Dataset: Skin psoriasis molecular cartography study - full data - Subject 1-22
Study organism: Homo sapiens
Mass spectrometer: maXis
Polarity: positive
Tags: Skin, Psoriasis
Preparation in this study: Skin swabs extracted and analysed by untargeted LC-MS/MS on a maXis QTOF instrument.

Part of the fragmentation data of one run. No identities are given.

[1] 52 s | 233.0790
106.049 7; 157.126 9; 171.047 5; 187.148 5; 215.124 5; 216.121 5; 217.109 15; 217.138 7; 231.166 5; 233.077 100

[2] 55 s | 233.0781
101.064 9; 127.114 9; 129.058 9; 165.085 8; 181.087 12; 199.104 10; 204.017 8; 216.002 8; 217.108 24; 233.080 100

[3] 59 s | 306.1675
113.061 16; 115.069 14; 117.087 15; 132.103 37; 147.075 43; 159.095 30; 175.072 100; 217.079 18; 219.129 41; 306.169 71

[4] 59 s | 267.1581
120.082 7; 135.078 7; 168.071 6; 207.103 9; 207.137 6; 231.124 6; 233.065 5; 245.012 7; 251.190 8; 267.157 100

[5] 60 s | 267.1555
87.044 7; 143.108 8; 153.051 6; 181.094 5; 203.065 6; 207.140 9; 233.161 5; 246.077 6; 265.146 5; 267.156 100

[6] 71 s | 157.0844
97.066 6; 99.004 4; 110.068 4; 125.055 5; 127.108 4; 133.065 4; 139.076 7; 139.115 7; 141.085 6; 157.083 100

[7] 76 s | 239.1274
89.057 35; 117.090 33; 121.038 23; 163.076 100; 166.076 25; 182.084 24; 223.105 25; 223.132 38; 226.084 28; 239.131 100

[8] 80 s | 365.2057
115.075 5; 146.062 6; 167.067 4; 183.098 11; 188.071 100; 189.072 14; 205.097 88; 206.097 7; 207.106 5; 304.206 5

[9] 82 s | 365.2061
146.059 18; 159.094 5; 167.069 7; 183.102 10; 188.070 100; 189.074 12; 205.097 79; 206.099 17; 349.256 8; 363.198 5

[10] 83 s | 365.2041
146.060 17; 157.121 5; 167.069 9; 175.139 5; 183.099 5; 188.071 86; 189.074 14; 205.097 100; 206.103 10; 349.260 10

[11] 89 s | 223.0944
100.084 9; 119.090 8; 131.075 7; 162.101 9; 189.083 16; 189.165 9; 202.102 9; 205.053 7; 205.083 28; 223.097 100

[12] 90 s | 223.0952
109.028 9; 120.080 8; 136.074 10; 163.105 8; 187.107 14; 189.131 8; 197.021 10; 207.062 13; 207.209 11; 223.093 100

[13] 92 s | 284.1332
103.034 43; 103.075 28; 122.107 21; 123.050 23; 163.096 29; 163.117 25; 221.103 100; 265.144 59; 267.105 96; 284.130 35

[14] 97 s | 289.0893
84.048 7; 98.068 7; 123.046 10; 129.052 7; 151.039 5; 158.159 5; 231.085 6; 269.197 6; 287.207 15; 289.089 100

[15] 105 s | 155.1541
95.046 11; 95.088 11; 96.086 6; 109.099 11; 111.080 5; 113.965 6; 137.059 11; 137.093 10; 139.072 13; 155.154 100

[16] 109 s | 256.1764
133.089 9; 139.075 7; 153.090 10; 163.074 15; 195.101 10; 209.107 11; 237.113 10; 237.231 8; 239.147 100; 240.136 11

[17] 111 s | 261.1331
101.059 8; 136.078 7; 137.099 7; 149.064 7; 188.070 11; 188.118 8; 209.123 8; 227.143 8; 227.160 8; 261.130 100

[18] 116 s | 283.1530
89.061 9; 103.037 8; 111.081 7; 163.096 12; 222.113 8; 225.112 9; 265.179 10; 267.111 9; 281.132 11; 283.152 100

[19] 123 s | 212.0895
95.083 9; 105.033 31; 122.103 8; 140.047 11; 149.060 100; 153.098 13; 167.070 8; 193.085 10; 195.096 15; 212.092 51

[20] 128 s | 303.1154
122.037 4; 137.060 100; 138.063 6; 241.091 6; 245.099 4; 273.114 4; 284.177 9

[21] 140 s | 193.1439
107.052 8; 117.090 100; 122.071 8; 134.097 9; 135.077 6; 144.040 7; 159.097 16; 176.983 11; 177.094 7; 177.126 8

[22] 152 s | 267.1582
167.065 5; 185.137 5; 189.125 6; 209.115 9; 231.119 5; 249.111 20; 249.147 13; 251.153 5; 251.188 5; 267.156 100

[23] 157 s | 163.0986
95.053 6; 103.053 5; 105.033 8; 115.051 5; 116.062 5; 124.044 5; 131.052 19; 136.111 8; 160.075 17; 163.099 100

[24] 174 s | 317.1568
149.059 33; 150.063 13; 211.075 21; 238.095 9; 265.143 31; 279.144 17; 280.145 13; 283.154 8; 315.138 15; 317.157 100

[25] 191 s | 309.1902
117.054 71; 117.090 41; 175.097 27; 175.132 22; 193.105 12; 263.084 7; 263.107 15; 291.101 16; 293.150 10; 307.153 100

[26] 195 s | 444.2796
103.037 16; 117.094 15; 133.086 19; 140.145 18; 175.132 18; 235.116 17; 253.126 41; 427.256 100; 428.256 43; 444.277 51

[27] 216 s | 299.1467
99.043 2; 139.073 2; 183.098 2; 227.128 6; 227.172 2; 257.104 3; 279.150 3; 280.141 2; 283.155 11; 299.147 100

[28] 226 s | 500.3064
103.041 24; 147.065 7; 191.091 10; 367.201 6; 385.209 14; 425.228 6; 483.276 12; 485.330 7; 498.271 6; 500.307 100

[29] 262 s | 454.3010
103.074 12; 131.070 100; 132.074 10; 189.115 21; 247.152 19; 437.271 15; 439.293 33; 451.264 14; 452.273 23; 454.302 81

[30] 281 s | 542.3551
99.080 7; 117.055 73; 117.090 26; 157.122 22; 175.098 22; 175.131 19; 233.137 15; 233.174 10; 525.313 8; 542.355 100

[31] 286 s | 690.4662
101.095 6; 117.090 11; 131.070 11; 175.135 7; 233.178 6; 673.440 10; 687.339 8; 688.379 6; 688.446 10; 690.465 100

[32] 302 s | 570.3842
117.090 4; 131.071 56; 189.111 16; 227.126 9; 247.153 8; 305.195 4; 555.369 8; 567.314 11; 568.322 6; 570.384 100

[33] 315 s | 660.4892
117.055 100; 117.090 34; 175.096 37; 175.132 28; 189.111 18; 233.137 35; 657.385 47; 658.380 30; 658.440 17; 660.491 76

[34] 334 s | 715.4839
117.055 100; 117.092 33; 137.058 12; 175.097 38; 175.132 25; 177.054 54; 233.137 32; 233.175 15; 349.225 13; 715.482 22

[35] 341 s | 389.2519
125.097 9; 171.106 9; 201.148 100; 202.152 18; 227.130 36; 229.144 10; 245.137 60; 371.239 53; 372.251 17; 389.248 54

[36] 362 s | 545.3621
103.074 3; 115.113 3; 117.056 4; 117.091 14; 233.177 4; 501.306 6; 503.319 4; 511.361 4; 543.350 71; 545.366 100

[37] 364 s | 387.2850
99.080 8; 101.094 8; 117.091 100; 135.099 8; 175.132 59; 176.138 8; 233.176 24; 234.181 10; 269.247 7; 291.216 7

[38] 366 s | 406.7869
81.031 41; 99.078 19; 115.074 19; 117.090 100; 157.124 22; 175.130 40; 186.122 22; 233.174 26; 331.213 24; 405.268 19

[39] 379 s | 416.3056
99.081 7; 115.076 7; 117.091 100; 118.095 7; 175.133 59; 176.135 7; 204.152 6; 233.176 36; 291.218 7; 367.269 5

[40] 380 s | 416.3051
99.080 10; 115.074 11; 117.091 100; 118.092 6; 157.121 5; 175.133 73; 176.135 6; 233.175 33; 251.186 6; 291.217 8

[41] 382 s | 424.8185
99.079 16; 115.074 16; 117.091 100; 157.122 24; 175.133 82; 233.174 44; 309.228 12; 322.307 21; 389.249 12; 407.301 13

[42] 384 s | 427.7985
81.029 23; 117.091 56; 157.122 18; 175.135 35; 186.123 28; 233.173 30; 291.217 33; 309.278 100; 310.279 33; 389.250 25

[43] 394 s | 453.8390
117.091 100; 118.096 6; 131.071 12; 175.133 60; 186.125 6; 233.176 41; 291.217 11; 309.226 6; 355.284 7; 407.302 6

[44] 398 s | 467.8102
117.091 31; 157.121 11; 175.133 13; 186.123 13; 215.147 11; 233.173 10; 389.251 8; 451.364 9; 466.283 9; 467.811 100

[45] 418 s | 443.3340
179.067 3; 259.033 4; 287.102 1; 315.097 3; 333.109 2; 343.160 1; 347.318 4; 371.160 2; 389.167 5; 443.333 100

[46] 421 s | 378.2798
99.080 11; 117.091 100; 118.094 11; 133.089 16; 175.134 20; 177.112 14; 195.123 64; 233.173 17; 291.219 10; 363.312 51

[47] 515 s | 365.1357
123.084 3; 135.103 4; 143.088 4; 157.123 7; 159.196 4; 184.884 3; 193.154 3; 226.963 4; 349.262 12; 365.133 100

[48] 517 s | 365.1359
82.947 5; 99.116 4; 151.094 4; 180.915 4; 193.138 5; 215.170 5; 297.103 3; 303.084 4; 349.255 15; 365.136 100
